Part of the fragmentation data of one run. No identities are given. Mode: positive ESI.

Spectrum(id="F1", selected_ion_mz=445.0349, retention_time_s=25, peakList=[
    (263.0073,100),
    (153.0175,79),
    (171.0282,60),
    (244.9964,48),
    (415.0193,39),
    (127.0389,36),
    (226.9851,31),
    (109.0292,16),
    (208.9743,11),
    (264.0105,10),
    (281.0181,10),
    (397.0107,10),
    (125.0221,10),
    (416.0183,8),
    (154.0197,8),
    (246.0052,6),
    (172.0287,6),
    (227.9883,5)
])

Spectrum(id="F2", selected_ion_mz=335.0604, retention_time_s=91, peakList=[
    (147.0429,100),
    (139.0371,18),
    (119.0492,15),
    (165.0554,8),
    (180.1026,6)
])

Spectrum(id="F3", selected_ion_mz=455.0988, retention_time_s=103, peakList=[
    (139.0386,100),
    (347.0434,18),
    (227.0229,13),
    (365.0505,11),
    (197.0143,10),
    (140.0424,9),
    (348.0444,6),
    (123.0416,6),
    (333.0313,6),
    (351.0360,6),
    (209.0133,6),
    (257.0281,6),
    (178.9992,5)
])

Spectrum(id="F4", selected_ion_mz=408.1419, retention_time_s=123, peakList=[
    (241.0765,100),
    (232.0715,90),
    (217.0693,53),
    (320.1069,30),
    (204.0612,22),
    (166.0448,19),
    (287.0656,17),
    (144.0361,16),
    (195.0864,15),
    (175.0494,14),
    (235.0790,14),
    (223.0662,14),
    (153.0423,11),
    (194.0786,11),
    (269.0558,10),
    (210.0759,9),
    (273.0489,9),
    (196.0492,7)
])

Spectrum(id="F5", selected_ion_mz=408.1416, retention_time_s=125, peakList=[
    (232.0719,100),
    (241.0767,97),
    (217.0692,56),
    (320.1064,31),
    (204.0620,22),
    (166.0453,19),
    (235.0795,15),
    (175.0497,15),
    (195.0864,13),
    (223.0670,13),
    (287.0656,12),
    (144.0364,12),
    (153.0412,11),
    (210.0764,9),
    (269.0550,9),
    (194.0795,9),
    (273.0509,8),
    (196.0486,6)
])

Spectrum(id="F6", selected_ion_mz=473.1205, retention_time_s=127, peakList=[
    (315.0606,100),
    (297.0512,64),
    (84.9603,43),
    (279.0387,19),
    (195.0873,14),
    (298.0545,11),
    (102.9709,10),
    (316.0620,8),
    (139.0368,6),
    (287.0665,6),
    (123.0414,5),
    (295.0308,5),
    (205.0488,4),
    (299.0536,4),
    (165.0516,4),
    (214.0504,4),
    (196.0857,4),
    (323.0724,3)
])

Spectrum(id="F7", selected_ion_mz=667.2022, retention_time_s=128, peakList=[
    (315.0607,100),
    (297.0501,64),
    (279.0391,18),
    (316.0641,11),
    (298.0527,8),
    (473.1201,6),
    (195.0851,5),
    (84.9600,4),
    (280.0418,3),
    (491.1298,3),
    (317.0622,2),
    (102.9699,2),
    (299.0544,2),
    (318.0429,2),
    (301.0428,1),
    (319.0545,1),
    (474.1235,1),
    (320.0663,1)
])

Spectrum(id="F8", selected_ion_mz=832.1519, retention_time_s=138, peakList=[
    (211.1300,100),
    (212.1323,15),
    (644.0119,14),
    (645.0059,3),
    (195.0856,2)
])

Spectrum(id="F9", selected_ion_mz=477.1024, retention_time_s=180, peakList=[
    (289.0339,100),
    (261.0398,28),
    (290.0400,25),
    (123.0439,24),
    (307.0423,21),
    (147.0434,20),
    (191.0316,14),
    (243.0308,12),
    (413.0845,10),
    (441.0828,9),
    (195.0875,8),
    (165.0539,8),
    (262.0436,7),
    (291.0427,7),
    (395.0811,6),
    (279.0501,6),
    (343.0775,6),
    (217.0507,6)
])

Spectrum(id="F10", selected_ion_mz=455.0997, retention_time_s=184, peakList=[
    (139.0386,100),
    (347.0429,34),
    (365.0487,13),
    (227.0221,9),
    (197.0126,9),
    (179.0005,8),
    (329.0328,7),
    (245.0347,7),
    (123.0449,7),
    (348.0515,6),
    (147.0472,6),
    (317.0327,5),
    (225.0058,5),
    (165.0531,4),
    (303.0551,4),
    (209.0092,4),
    (243.0439,4),
    (273.0233,4)
])

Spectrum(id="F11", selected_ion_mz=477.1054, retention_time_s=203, peakList=[
    (289.0343,100),
    (261.0386,33),
    (307.0432,25),
    (123.0433,24),
    (290.0365,18),
    (147.0425,17),
    (165.0532,14),
    (191.0332,11),
    (441.0821,10),
    (459.0879,7),
    (271.0186,7),
    (193.0485,6),
    (243.0280,6),
    (343.0844,6),
    (301.0266,6),
    (265.0316,5),
    (262.0440,5),
    (291.0475,5)
])

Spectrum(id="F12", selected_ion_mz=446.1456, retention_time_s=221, peakList=[
    (123.0434,100),
    (139.0384,69),
    (276.0901,35),
    (153.0177,31),
    (428.1457,15),
    (124.0474,15),
    (151.0388,11),
    (140.0424,9),
    (203.0343,9),
    (231.0289,9),
    (147.0438,7),
    (355.0815,6),
    (273.0748,6),
    (383.0751,5),
    (165.0522,5),
    (277.0909,4),
    (294.0978,4),
    (337.0683,4)
])

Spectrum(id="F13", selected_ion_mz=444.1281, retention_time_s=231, peakList=[
    (276.0874,100),
    (203.0325,49),
    (231.0276,42),
    (139.0380,30),
    (383.0751,19),
    (355.0832,17),
    (277.0908,15),
    (294.0990,15),
    (337.0704,15),
    (163.0396,14),
    (428.1394,14),
    (123.0452,12),
    (205.0508,11),
    (151.0382,11),
    (215.0329,9),
    (273.0368,8),
    (410.1240,8),
    (365.0621,7)
])

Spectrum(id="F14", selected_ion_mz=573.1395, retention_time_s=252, peakList=[
    (421.0918,100),
    (269.0439,56),
    (422.0925,34),
    (573.1373,25),
    (270.0467,10),
    (423.0917,6),
    (299.0520,5),
    (571.2751,5),
    (257.0453,4),
    (271.0535,4),
    (403.0886,4),
    (409.1010,3),
    (451.1095,3),
    (195.0885,2)
])

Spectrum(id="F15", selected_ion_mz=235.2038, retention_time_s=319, peakList=[
    (206.0842,100),
    (207.0910,96),
    (205.0713,16),
    (208.0865,14)
])

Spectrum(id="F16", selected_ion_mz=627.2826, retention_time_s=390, peakList=[
    (627.2807,100),
    (624.0314,39),
    (625.0364,17),
    (567.2603,14),
    (568.2713,9),
    (542.0159,5),
    (625.2651,5),
    (623.0387,4)
])

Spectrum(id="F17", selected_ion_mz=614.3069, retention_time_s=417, peakList=[
    (180.0656,100),
    (162.0549,43),
    (596.3005,13),
    (181.0657,13),
    (337.2729,13),
    (260.0276,10),
    (498.3208,9),
    (136.0740,9),
    (595.2502,8),
    (163.0596,6),
    (236.0921,6),
    (334.0689,6),
    (597.3013,6),
    (338.2779,6),
    (278.0466,6),
    (499.3264,5),
    (457.2303,5),
    (563.2355,5)
])

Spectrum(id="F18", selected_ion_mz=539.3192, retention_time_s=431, peakList=[
    (539.3188,100),
    (485.2625,8),
    (339.2838,3),
    (509.2607,2)
])

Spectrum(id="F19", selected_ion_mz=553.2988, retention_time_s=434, peakList=[
    (553.3001,100),
    (463.2180,38),
    (198.9738,28),
    (464.2230,13),
    (377.2661,6),
    (476.2264,6),
    (477.2178,3)
])

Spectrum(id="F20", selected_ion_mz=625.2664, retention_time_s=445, peakList=[
    (622.0286,100),
    (623.0314,24),
    (540.0051,13),
    (477.9881,6),
    (558.0168,5),
    (393.9699,3),
    (475.9932,3),
    (455.9886,3),
    (541.0092,2),
    (413.9759,2),
    (415.9711,2),
    (331.9543,2),
    (351.9597,1),
    (333.9496,1)
])

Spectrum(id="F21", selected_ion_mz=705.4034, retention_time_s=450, peakList=[
    (705.4026,100),
    (543.3496,8),
    (644.0085,3),
    (519.2988,3),
    (184.0722,2)
])

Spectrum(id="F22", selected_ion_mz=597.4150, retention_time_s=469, peakList=[
    (597.4130,100),
    (595.3964,10),
    (495.3446,5)
])

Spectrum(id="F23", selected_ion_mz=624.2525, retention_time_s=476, peakList=[
    (622.0289,100),
    (540.0052,10),
    (477.9884,5),
    (558.0152,4),
    (475.9931,2),
    (455.9888,2),
    (393.9700,2),
    (605.2393,2),
    (415.9720,1),
    (413.9755,1),
    (545.2202,1),
    (541.0053,1),
    (331.9547,1)
])

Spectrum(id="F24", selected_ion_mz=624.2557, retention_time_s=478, peakList=[
    (622.0292,100),
    (540.0059,10),
    (558.0174,3),
    (477.9894,3),
    (475.9933,2),
    (393.9686,2),
    (415.9730,2),
    (455.9874,2),
    (331.9542,1),
    (413.9768,1),
    (541.0081,1)
])

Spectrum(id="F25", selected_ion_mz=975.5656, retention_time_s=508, peakList=[
    (975.5662,100),
    (681.3494,7),
    (697.3445,6)
])

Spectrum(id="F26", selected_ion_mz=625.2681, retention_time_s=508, peakList=[
    (622.0291,100),
    (623.0312,28),
    (540.0062,14),
    (625.2639,6),
    (558.0164,5),
    (477.9890,4),
    (475.9938,4),
    (393.9695,4),
    (565.2457,3),
    (413.9739,3),
    (541.0089,2),
    (538.2572,2),
    (415.9734,2),
    (455.9899,2),
    (566.2524,2),
    (521.2544,1),
    (351.9603,1),
    (289.9439,1)
])

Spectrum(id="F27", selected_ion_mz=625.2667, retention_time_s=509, peakList=[
    (622.0290,100),
    (623.0320,26),
    (540.0067,15),
    (625.2649,8),
    (477.9885,7),
    (558.0175,6),
    (538.2590,5),
    (393.9718,4),
    (475.9926,4),
    (565.2426,3),
    (566.2491,3),
    (455.9879,3),
    (331.9539,2),
    (541.0100,2),
    (415.9694,2),
    (413.9765,2),
    (539.2642,2),
    (521.2614,2)
])

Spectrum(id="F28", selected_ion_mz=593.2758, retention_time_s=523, peakList=[
    (593.2780,100),
    (591.2579,22),
    (533.2565,14),
    (534.2615,9),
    (505.2326,3),
    (460.2239,2),
    (532.2430,2),
    (506.2245,2),
    (487.2207,2)
])

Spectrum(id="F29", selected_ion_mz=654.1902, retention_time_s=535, peakList=[
    (594.1696,100),
    (596.1689,51),
    (595.1721,46),
    (494.1524,17),
    (539.2431,13),
    (597.1643,11),
    (521.1386,5),
    (540.2399,5),
    (654.1922,4),
    (496.1518,4),
    (598.1617,3),
    (537.1823,3)
])

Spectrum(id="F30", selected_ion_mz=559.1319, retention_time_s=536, peakList=[
    (559.1312,100),
    (557.2531,22)
])

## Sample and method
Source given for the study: food metagenome
Acquired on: maXis
Sample: extract: ethanol; method: C18 reversed-phase UHPLC, maXis Impact, positive mode; material: Pu'er tea
Dataset: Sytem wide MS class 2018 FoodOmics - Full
